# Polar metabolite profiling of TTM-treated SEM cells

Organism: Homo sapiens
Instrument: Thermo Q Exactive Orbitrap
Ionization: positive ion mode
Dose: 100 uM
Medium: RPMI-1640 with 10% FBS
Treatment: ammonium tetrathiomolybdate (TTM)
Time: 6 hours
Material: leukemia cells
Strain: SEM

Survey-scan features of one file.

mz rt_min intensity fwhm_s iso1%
331.066 10.87 1.5e5 72 -
125.024 10.87 1.5e5 14 -
759.978 10.87 1.4e5 8 -
326.072 10.87 1.2e5 9 -
261.062 10.87 1.2e5 10 -
271.044 10.87 1.2e5 8 -
203.067 10.87 1.2e5 36 -
440.105 10.87 1.0e5 12 -
295.067 10.89 8.2e5 13 -
452.141 10.89 2.2e5 70 -
339.104 10.89 2.0e5 16 -
359.110 10.89 1.8e5 72 -
496.132 10.89 1.6e5 75 -
317.049 10.89 1.6e5 51 -
295.086 10.89 1.5e5 44 -
428.083 10.89 1.4e5 72 -
241.034 10.89 1.3e5 17 -
198.096 10.89 1.3e5 21 -
344.119 10.89 1.2e5 8 -
256.092 10.89 1.2e5 28 -
345.082 10.89 1.1e5 9 -
261.072 10.91 9.4e5 51 12
160.061 10.91 6.7e5 22 -
141.019 10.91 5.7e5 14 -
330.083 10.91 5.1e5 38 -
263.088 10.91 5.1e5 52 -
589.046 10.91 2.7e5 16 -
204.051 10.91 2.7e5 19 -
433.110 10.91 2.3e5 21 -
182.045 10.91 2.3e5 131 -
345.094 10.91 1.7e5 87 -
470.152 10.91 1.6e5 37 -
340.067 10.91 1.6e5 73 -
139.039 10.91 1.6e5 14 -
296.132 10.91 1.5e5 108 -
444.115 10.91 1.4e5 37 -
221.114 10.91 1.4e5 15 -
412.146 10.91 1.3e5 23 -
297.072 10.91 1.3e5 30 -
274.056 10.93 8.9e5 19 -
305.049 10.93 5.4e5 15 -
398.073 10.93 5.3e5 16 -
291.083 10.93 4.5e5 25 -
250.056 10.93 4.1e5 13 -
304.067 10.93 3.8e5 39 -
420.115 10.93 3.7e5 70 -
406.099 10.93 3.6e5 65 -
357.094 10.93 3.6e5 23 -
384.115 10.93 3.4e5 55 -
513.098 10.93 2.8e5 14 -
618.201 10.93 2.2e5 53 -
312.072 10.93 2.2e5 56 -
184.067 10.93 2.0e5 9 -
155.034 10.93 1.9e5 21 -
285.072 10.93 1.8e5 68 -
201.040 10.93 1.8e5 15 -
434.130 10.93 1.6e5 58 -
152.035 10.93 1.4e5 25 -
405.114 10.93 1.4e5 38 -
243.051 10.93 1.1e5 7 -
173.045 10.93 1.1e5 10 -
348.071 10.95 9.4e5 29 -
336.093 10.95 7.6e5 89 -
319.064 10.95 7.5e5 20 -
324.093 10.95 7.1e5 64 -
337.173 10.95 6.2e5 22 -
276.072 10.95 6.2e5 65 -
315.112 10.95 5.7e5 22 -
177.051 10.95 5.7e5 15 -
408.115 10.95 5.5e5 46 -
260.077 10.95 5.2e5 66 -
171.041 10.95 5.2e5 14 -
360.094 10.95 4.7e5 52 -
279.072 10.95 4.5e5 16 -
300.072 10.95 4.2e5 64 -
461.142 10.95 4.0e5 20 -
398.131 10.95 4.0e5 45 -
231.012 10.95 3.9e5 17 -
376.088 10.95 3.5e5 72 -
372.094 10.95 3.4e5 58 -
167.034 10.95 2.8e5 25 -
184.082 10.95 2.6e5 15 -
460.110 10.95 2.6e5 23 -
226.056 10.95 2.5e5 23 -
203.056 10.95 2.4e5 31 -
256.046 10.95 2.4e5 41 -
337.125 10.95 2.3e5 35 -
402.104 10.95 2.2e5 73 -
328.067 10.95 2.2e5 82 -
158.045 10.95 2.1e5 99 -
430.099 10.95 2.0e5 75 -
134.118 10.95 2.0e5 29 -
424.146 10.95 1.8e5 81 -
384.094 10.95 1.7e5 63 -
387.104 10.95 1.6e5 70 -
156.030 10.95 1.6e5 73 -
171.029 10.95 1.6e5 10 -
335.039 10.95 1.6e5 16 -
438.066 10.95 1.6e5 20 -
118.050 10.95 1.3e5 8 -
